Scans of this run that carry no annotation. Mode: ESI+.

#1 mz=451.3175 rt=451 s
mz,intensity
107.0440,18
135.1159,16
144.1059,18
149.0433,14
150.0637,85
159.1197,14
165.0899,14
172.2058,19
190.1055,15
200.2349,31
227.1048,17
235.1331,16
247.2515,15
250.2529,14
318.1492,16
324.2456,33
341.1886,20
359.3613,16
363.0124,14
368.3502,16
451.3159,100

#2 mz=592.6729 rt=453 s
mz,intensity
97.0623,1
108.0762,1
109.0989,1
125.1017,1
136.1194,1
149.1371,1
151.1122,1
157.0979,1
159.1162,1
175.1251,1
179.0988,1
184.0731,1
229.1363,1
246.1112,1
249.2148,1
257.2250,1
270.1593,1
270.3138,1
277.2077,1
282.2909,1
284.3289,2
289.1378,1
302.0811,1
310.3275,1
313.3695,1
340.3839,2
341.2498,1
356.3930,1
393.2751,1
405.9947,1
493.3757,1
536.6353,1
590.6562,2
592.6743,100

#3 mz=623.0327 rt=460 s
mz,intensity
269.9345,4
287.9466,4
289.9418,5
290.9232,5
311.9466,4
329.9565,3
331.9531,10
333.9492,4
351.9586,10
353.9542,5
373.9636,4
391.9755,4
393.9679,24
413.9756,15
415.9719,13
455.9888,20
457.9854,7
475.9944,22
477.9894,41
478.9904,6
540.0067,100
541.0057,9
558.0176,34
559.0237,4
620.7034,5
623.0310,94

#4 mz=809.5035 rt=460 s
mz,intensity
109.1022,1
151.1089,1
184.0726,9
191.1046,2
209.1132,1
227.1257,4
228.1300,1
251.1240,1
353.2274,1
359.2170,3
360.2230,1
377.2262,2
413.2508,22
414.2533,5
415.2577,1
419.2391,12
420.2416,2
437.2505,7
438.2528,2
507.2563,1
508.2680,1
527.3329,1
545.3426,2
581.3697,2
587.3661,1
604.5429,1
605.3644,20
606.3709,8
607.3704,1
641.3864,16
642.3861,6
643.3943,1
749.4783,3
750.4822,2
751.5131,1
809.5022,100

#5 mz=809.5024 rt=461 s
mz,intensity
146.9832,5
184.0726,100
185.0717,3
191.1049,3
227.1274,4
331.2147,2
413.2514,15
414.2513,3
419.2388,5
437.2497,4
569.5319,3
581.3695,2
603.5417,3
605.3618,12
606.3646,5
641.3862,8
642.3909,2
749.5060,2
753.4969,2
807.4952,2
809.5012,41

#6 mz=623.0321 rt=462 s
mz,intensity
287.9466,4
289.9421,7
291.9387,4
329.9581,4
331.9525,12
333.9477,4
351.9591,9
353.9577,5
393.9706,20
395.9665,4
413.9766,12
415.9726,14
455.9877,19
457.9835,6
475.9942,22
477.9897,37
540.0059,96
541.0090,12
558.0167,32
559.0204,5
623.0326,100

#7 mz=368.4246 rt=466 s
mz,intensity
107.0877,1
111.0875,2
113.0951,1
149.1283,1
172.1979,1
184.0714,3
200.2348,16
201.2419,4
202.0653,1
208.2018,4
209.2077,1
229.2718,1
256.2906,1
340.3519,2
366.4050,3
368.4231,100

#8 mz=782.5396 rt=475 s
mz,intensity
113.0211,6
151.0732,7
184.0728,64
185.0430,20
201.0366,100
202.0424,21
203.0520,83
207.0618,5
221.0778,12
238.0822,7
295.1094,14
312.1188,30
313.1249,33
320.2535,50
321.2570,17
328.1358,9
330.1543,18
390.2961,49
391.3024,10
404.3148,37
405.3161,7
420.3080,7
422.3206,7
498.3060,6
554.3294,30
555.3325,10
568.3447,7
582.3630,22
583.3685,19
584.3732,9
600.3721,5
612.3714,33
613.3715,11
764.5309,18
765.5374,8
782.5391,88

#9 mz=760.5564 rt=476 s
mz,intensity
119.0849,3
120.0833,3
123.1147,3
126.0910,6
131.0869,3
138.0911,13
145.1007,4
147.0809,3
156.0997,3
161.1292,3
184.0729,100
185.0738,7
231.2071,4
245.2207,4
254.2465,3
257.2227,9
261.2249,5
262.2477,4
272.2564,16
273.2197,8
274.2270,5
274.2495,10
275.2401,9
276.2377,3
278.2476,9
290.2453,13
291.2527,5
292.2565,6
308.2574,11
309.2597,3
350.2996,3
436.3411,4
528.4883,3
546.4858,5
562.4827,3
619.5201,3

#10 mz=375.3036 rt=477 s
mz,intensity
157.1007,30
158.1049,5
159.1145,5
169.0986,6
171.1148,6
181.0981,5
182.1078,9
183.1172,11
193.0988,12
194.1073,6
195.1150,34
196.1214,7
197.1319,16
207.1181,16
208.1231,15
209.1312,39
210.1388,12
211.1461,20
219.1156,6
220.1226,5
221.1296,19
222.1366,15
223.1474,36
224.1524,7
225.1552,5
234.1377,21
235.1474,59
236.1521,14
237.1587,6
248.1506,5
249.1628,95
250.1707,97
251.1769,65
252.1795,14
305.2226,5
375.3021,100

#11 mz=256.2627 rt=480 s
mz,intensity
95.0799,8
98.0997,14
109.0744,7
109.0978,8
142.1573,6
154.1579,5
172.0881,6
186.1823,8
203.9597,6
216.1252,6
238.2489,46
239.2544,9
254.2591,6
256.2619,100

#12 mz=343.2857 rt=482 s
mz,intensity
96.0900,4
125.0016,10
159.1133,4
184.0734,100
185.0769,11
197.0764,4
203.0993,4
206.1871,4
208.2054,84
209.2088,11
273.2902,4
280.2938,6
298.3154,7
311.3152,4
312.3162,4
323.1186,5
341.2776,5
341.3662,6
341.4020,8

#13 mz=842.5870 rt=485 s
mz,intensity
120.9630,7
146.9816,31
147.9850,7
184.0710,52
206.0592,11
208.0029,16
223.1258,9
259.0336,9
275.2049,8
291.2343,29
304.0944,21
317.0426,11
369.1087,7
388.1867,12
469.2599,18
488.3632,9
528.3198,9
529.3859,62
530.3860,27
541.2923,10
597.4984,8
641.5064,26
642.5097,12
653.3787,100
654.3866,41
655.4074,9
659.5162,16
666.4772,8
693.4730,8
712.4576,57
713.3912,8
713.4561,20
714.4368,7
783.5181,36
784.5261,19
842.5887,65

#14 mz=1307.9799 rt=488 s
mz,intensity
451.3174,100
452.3211,29
453.3236,5
469.3284,20
470.3324,6
879.6500,7
880.6529,5

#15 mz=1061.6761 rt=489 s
mz,intensity
333.2047,17
335.2226,10
415.2463,10
419.2359,8
445.2535,9
531.3237,11
557.3495,9
575.3494,9
587.3553,9
589.3531,8
615.3413,8
627.3797,8
629.3613,10
641.3650,9
683.3870,8
683.4591,10
699.4324,9
715.4348,11
716.4570,8
729.4554,10
753.4770,8
755.4692,16
756.4663,8
767.4717,9
769.4823,8
779.4700,10
813.4799,20
814.4749,9
843.5527,11
867.5673,8
901.5676,18
902.5723,11
939.5920,8
973.5877,68
974.5914,46
1061.6746,100

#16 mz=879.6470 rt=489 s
mz,intensity
95.0837,7
100.0835,7
135.0986,6
159.1190,8
172.9944,6
184.0740,30
201.1703,6
223.1313,6
229.1450,7
259.1704,5
262.2557,6
277.2174,7
281.1502,6
283.0203,8
293.2016,6
305.9813,5
339.2262,5
349.0977,7
379.2091,7
379.2415,5
421.2651,8
433.2940,6
437.2278,5
451.3158,100
452.3221,23
495.4000,8
498.4503,6
521.3615,7
537.3693,7
560.4366,6
576.3615,6
618.3569,6
646.3947,5
745.4326,7
755.4373,6
877.5460,7

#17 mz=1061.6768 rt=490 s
mz,intensity
207.1013,7
333.2030,12
335.2187,8
389.2294,8
405.2265,7
475.2619,7
503.2700,8
543.3291,7
555.3251,7
561.3383,7
571.3607,11
589.3324,13
615.3524,8
627.3630,8
629.3671,14
683.4463,9
699.4445,9
715.4470,10
741.4418,7
755.4712,9
756.4777,7
767.4805,7
769.4818,8
795.4714,8
813.4818,11
814.4897,9
901.5620,12
902.5712,7
915.5929,8
933.5522,13
934.5509,8
955.5789,7
973.5888,47
974.5889,28
975.6019,10
1061.6803,100

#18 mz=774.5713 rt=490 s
mz,intensity
95.0837,8
109.1003,7
120.9676,6
123.1172,6
138.0908,7
149.1316,9
161.1364,6
163.1114,8
164.0120,9
170.1161,7
180.1374,11
184.0715,100
185.0771,7
191.1089,6
201.1617,7
209.1148,5
220.1727,6
239.2368,6
245.2235,6
257.2330,7
274.2210,5
275.2397,5
276.2387,7
286.2740,7
300.2932,5
313.2716,8
337.2660,6
491.3787,8
493.4195,5
507.4142,7
532.4390,10
573.4891,8
589.4910,8
599.5084,12
600.5103,10
603.5257,6

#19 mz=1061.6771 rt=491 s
mz,intensity
333.2007,11
335.2185,8
405.2242,7
445.2520,8
557.3445,8
571.3555,9
573.3429,11
587.3539,12
589.3371,16
599.3503,8
603.3535,10
615.3613,8
617.3597,8
629.3616,15
643.3741,12
683.3766,8
683.4454,9
715.4408,11
733.4515,9
739.4717,9
741.4556,14
749.4458,9
755.4661,19
756.4698,9
789.4773,7
795.4707,9
813.4759,19
814.4781,8
867.5591,11
901.5608,22
902.5671,14
933.5542,10
973.5867,52
974.5925,27
975.5931,9
1061.6771,100

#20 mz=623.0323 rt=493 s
mz,intensity
287.9451,4
289.9434,7
329.9566,5
331.9511,9
333.9471,4
351.9585,10
352.9480,4
353.9559,6
373.9633,4
393.9705,18
395.9687,4
413.9759,15
415.9709,15
416.9575,4
455.9879,20
457.9832,8
475.9917,19
477.9879,36
540.0052,94
541.0093,14
558.0177,30
620.7056,14
623.0306,100

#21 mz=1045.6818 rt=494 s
mz,intensity
333.1987,10
571.3628,7
587.3538,10
589.3378,10
603.3524,7
629.3674,11
630.3693,7
643.3746,8
699.4417,9
701.4655,7
715.4507,9
717.4532,8
723.4446,8
739.4764,7
741.4578,15
755.4706,17
769.4804,7
773.4785,13
795.4868,7
797.4824,12
798.4930,7
811.4976,7
813.4739,8
867.5657,9
881.5646,7
883.5706,9
885.5707,17
886.5818,13
899.5781,8
901.5775,8
955.5852,7
957.5908,38
958.5953,27
959.6037,9
1043.6752,11
1045.6821,100

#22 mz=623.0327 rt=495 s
mz,intensity
125.9923,6
245.9397,4
248.9796,4
287.9479,5
289.9426,8
291.9371,5
329.9536,4
331.9515,13
351.9608,8
353.9530,5
373.9646,6
393.9711,22
395.9637,4
413.9758,16
415.9711,15
455.9856,19
457.9802,7
475.9932,20
476.9912,4
477.9892,37
478.9907,5
540.0048,100
541.0104,12
558.0150,38
620.7040,21
623.0323,98

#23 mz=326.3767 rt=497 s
mz,intensity
97.0959,5
125.0853,6
141.0128,6
142.1179,6
158.1875,7
176.1207,6
284.3299,59
285.3212,12
324.3291,38
326.3760,100

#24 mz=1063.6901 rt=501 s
mz,intensity
265.1319,9
389.2342,10
405.2214,9
419.2497,10
431.2107,10
431.2333,14
475.2787,9
491.2643,10
531.3161,10
545.3448,9
559.3385,9
573.3714,11
585.3284,15
587.3502,16
589.3303,16
590.3420,10
599.3519,9
601.3524,10
603.3601,16
604.3542,9
605.3646,10
629.3797,9
715.4391,10
721.4866,9
729.4659,14
733.4558,10
743.4722,10
757.4748,10
902.6157,8
903.5785,22
904.5983,26
917.5901,11
933.5644,12
975.6035,9
1061.6678,11
1063.6947,100

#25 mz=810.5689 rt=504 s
mz,intensity
113.0205,8
151.0758,6
184.0726,24
185.0414,11
185.0768,7
201.0360,100
202.0411,31
203.0515,68
221.0778,7
295.1125,5
312.1194,26
313.1235,18
314.1285,6
322.2740,5
330.1497,21
348.2856,63
349.2881,14
418.3300,41
419.3362,7
432.3428,43
433.3434,20
448.3399,12
526.3338,10
582.3589,28
583.3621,7
610.3938,22
611.3983,20
612.3997,11
625.3429,7
640.4018,32
641.4111,10
664.4067,11
665.4038,6
792.5617,16
793.5743,5
810.5692,76

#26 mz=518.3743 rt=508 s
mz,intensity
249.0676,9
305.1296,35
306.1318,5
361.1920,100
362.1946,19
417.2539,33
418.2546,6
473.3144,9
474.3224,3

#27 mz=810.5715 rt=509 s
mz,intensity
105.0672,3
121.0985,3
124.0873,3
131.0840,4
173.1206,2
184.0306,3
184.0733,25
185.0783,6
203.0574,3
207.9975,3
227.1235,3
251.1830,2
277.2137,3
340.3911,5
348.2837,12
354.4099,9
355.4062,6
384.1675,11
487.3693,4
501.3560,3
621.4144,2
622.3741,4
624.4987,4
632.5779,3
638.3846,4
640.4054,7
641.4023,5
666.4194,100
667.4232,39
668.4290,11
778.5482,5
779.5565,3
792.5642,5
793.5635,5
794.5657,3
810.5704,26

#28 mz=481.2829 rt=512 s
mz,intensity
95.0851,14
110.1020,7
127.1161,8
137.1345,8
139.0408,9
145.0952,7
159.1156,9
163.1434,6
165.0368,7
172.2006,6
184.0740,8
185.0894,8
190.1656,6
195.1005,6
201.0567,8
227.2344,7
244.2576,6
257.3096,9
267.1739,7
284.3236,24
285.3306,6
319.1295,7
326.3854,7
328.3608,26
329.3540,14
350.3521,7
352.3908,9
387.3173,10
403.3950,8
426.8228,7
438.3562,7
466.4892,19
478.5208,16
479.3747,6
479.5761,7
481.2830,100

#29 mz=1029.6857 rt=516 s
mz,intensity
317.2078,15
333.2019,24
335.2218,19
559.3313,13
573.3422,12
583.3696,13
587.3467,19
597.3710,13
599.3596,17
611.3916,14
618.3685,12
627.3846,16
628.3943,14
629.3713,15
630.3710,13
639.3935,14
641.4098,15
643.3797,21
653.3794,13
669.4058,25
727.4802,15
739.4820,22
741.4865,13
751.4840,13
769.4780,19
781.4810,19
853.5099,36
854.5038,20
907.5837,18
909.5997,15
923.5840,31
941.5963,100
942.6006,63
943.6038,34
1027.6882,22
1029.6942,58

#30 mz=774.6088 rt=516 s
mz,intensity
109.1069,15
111.0817,7
119.0848,11
139.1038,8
151.1115,7
163.1449,7
179.1811,8
184.0730,100
187.1478,7
191.1771,9
193.1310,7
233.2238,7
247.2428,8
259.2349,16
265.2543,8
276.2669,18
277.2160,11
278.1121,8
282.2811,10
294.2776,29
295.2624,9
296.1211,8
300.2926,23
339.2888,7
471.3447,7
493.3881,7
495.4039,7
594.5388,16
595.5628,8
601.5201,37
602.5218,20
603.5317,15
645.3138,9
646.3072,11
685.3399,7
717.4693,7

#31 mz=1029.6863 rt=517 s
mz,intensity
265.1399,14
317.2068,18
333.2019,25
335.2198,33
433.2558,15
445.2545,17
487.2648,16
515.3371,14
571.3617,19
573.3731,14
587.3564,14
597.3796,15
627.3892,21
629.3625,16
645.3932,15
655.3892,14
669.3927,20
723.4776,24
739.4728,21
755.4701,19
756.4751,13
757.4871,17
769.4802,18
795.5039,24
796.5106,16
811.5693,20
853.5080,51
854.5119,34
907.5950,24
908.6057,13
923.5942,22
924.5948,16
941.5983,100
942.5978,63
943.6072,31
1029.6864,84

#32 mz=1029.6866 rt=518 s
mz,intensity
335.2188,18
445.2548,9
557.3457,15
571.3613,12
597.3724,8
617.3637,10
629.3683,19
630.3687,8
643.3780,9
645.3951,9
669.3962,15
683.4449,11
693.3962,10
739.4803,13
755.4731,12
757.4883,12
763.4814,11
779.4980,10
781.4896,25
782.4939,17
795.4977,17
796.4990,10
811.5662,10
813.4725,13
851.5682,11
853.5081,40
854.5079,20
865.5745,9
901.5724,9
907.5892,10
923.5892,24
924.5911,15
941.6002,100
942.6010,58
943.6078,16
1029.6906,84

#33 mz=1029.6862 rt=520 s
mz,intensity
317.2068,11
333.2032,18
335.2191,26
445.2560,14
557.3423,13
571.3591,16
587.3551,13
613.3710,15
627.3904,16
628.3931,11
629.3674,33
630.3714,14
643.3867,17
669.3999,24
683.4180,14
683.4471,17
699.4500,14
701.4564,12
717.4563,11
739.4764,21
740.4763,12
755.4753,19
757.4873,23
771.5026,11
781.4923,25
782.4961,14
795.5072,18
811.5684,11
851.5642,14
853.5128,16
869.5816,12
923.5894,14
941.6012,73
942.5997,39
943.6077,14
1029.6896,100

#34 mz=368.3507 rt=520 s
mz,intensity
95.0833,11
100.1112,8
125.0021,23
130.0875,7
144.1022,12
150.1358,8
179.0732,6
184.0733,100
185.0761,17
208.2042,37
209.2071,26
245.2381,8
251.0858,7
268.2975,7
280.3006,16
281.3087,7
282.3138,33
296.3267,31
298.3076,7
308.3333,23
312.3262,58
322.3459,7
324.3547,10
338.3359,11
340.3446,7
366.4062,10
368.3500,81

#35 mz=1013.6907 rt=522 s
mz,intensity
293.1339,24
333.2088,22
337.1610,14
354.3972,15
433.2599,15
477.2739,15
499.3409,14
533.3433,17
545.3434,16
557.3514,15
557.3783,16
560.3431,17
573.3555,14
583.3633,14
617.3611,14
641.3901,18
685.3839,17
685.4131,16
699.4523,17
701.4643,20
739.4954,20
741.4857,17
774.4873,15
781.4698,15
795.4869,15
797.4773,28
838.5044,18
853.5703,16
867.5847,19
885.5778,21
887.5759,16
907.5906,33
925.6052,100
926.6096,66
1011.6740,23
1013.6900,99

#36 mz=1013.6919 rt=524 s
mz,intensity
317.2027,16
335.2142,16
445.2535,17
557.3586,18
573.3688,15
605.3629,17
613.3797,14
627.3823,15
629.3739,18
645.3939,14
669.4073,21
683.4489,14
685.4551,23
686.4719,16
699.4772,14
701.4593,32
713.4608,16
715.4751,15
739.4720,21
741.4898,31
742.4901,15
755.5045,18
757.4807,24
779.5082,15
781.4907,21
813.5086,15
851.5664,16
853.5861,25
854.5835,16
867.5886,19
907.5929,22
925.6000,62
926.6074,39
927.6023,14
1011.6708,17
1013.6888,100

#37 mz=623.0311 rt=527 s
mz,intensity
287.9464,4
289.9425,7
290.9248,4
291.9406,6
311.9477,4
329.9559,4
331.9529,12
333.9459,5
351.9600,9
353.9541,6
393.9685,23
395.9688,5
413.9759,17
415.9692,17
455.9860,20
457.9803,5
475.9928,22
477.9869,42
478.9878,6
540.0054,100
541.0068,13
558.0136,34
559.0175,4
620.7051,41
623.0298,99

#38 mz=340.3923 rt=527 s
mz,intensity
97.0713,1
102.0876,1
113.1158,1
116.1045,1
128.1089,1
130.1297,1
140.1105,1
142.1182,1
145.1089,1
158.1546,1
296.3300,1
323.3470,1
338.3405,47
340.3925,100

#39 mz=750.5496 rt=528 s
mz,intensity
184.0732,1
320.2515,1
496.3268,1
750.5495,100

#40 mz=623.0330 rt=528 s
mz,intensity
269.9372,5
287.9467,5
289.9407,6
290.9273,5
291.9358,4
331.9533,8
351.9579,9
353.9567,6
391.9727,4
393.9701,25
395.9650,5
413.9749,14
415.9739,11
455.9862,19
457.9823,6
475.9926,24
477.9888,34
478.9883,5
540.0053,100
541.0092,11
558.0172,31
620.7048,51
623.0316,99

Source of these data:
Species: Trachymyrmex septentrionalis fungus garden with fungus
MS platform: maXis
Material: fungus garden
Extract: dichloromethane-methanol 2:1
Strain: JKS1884
Method: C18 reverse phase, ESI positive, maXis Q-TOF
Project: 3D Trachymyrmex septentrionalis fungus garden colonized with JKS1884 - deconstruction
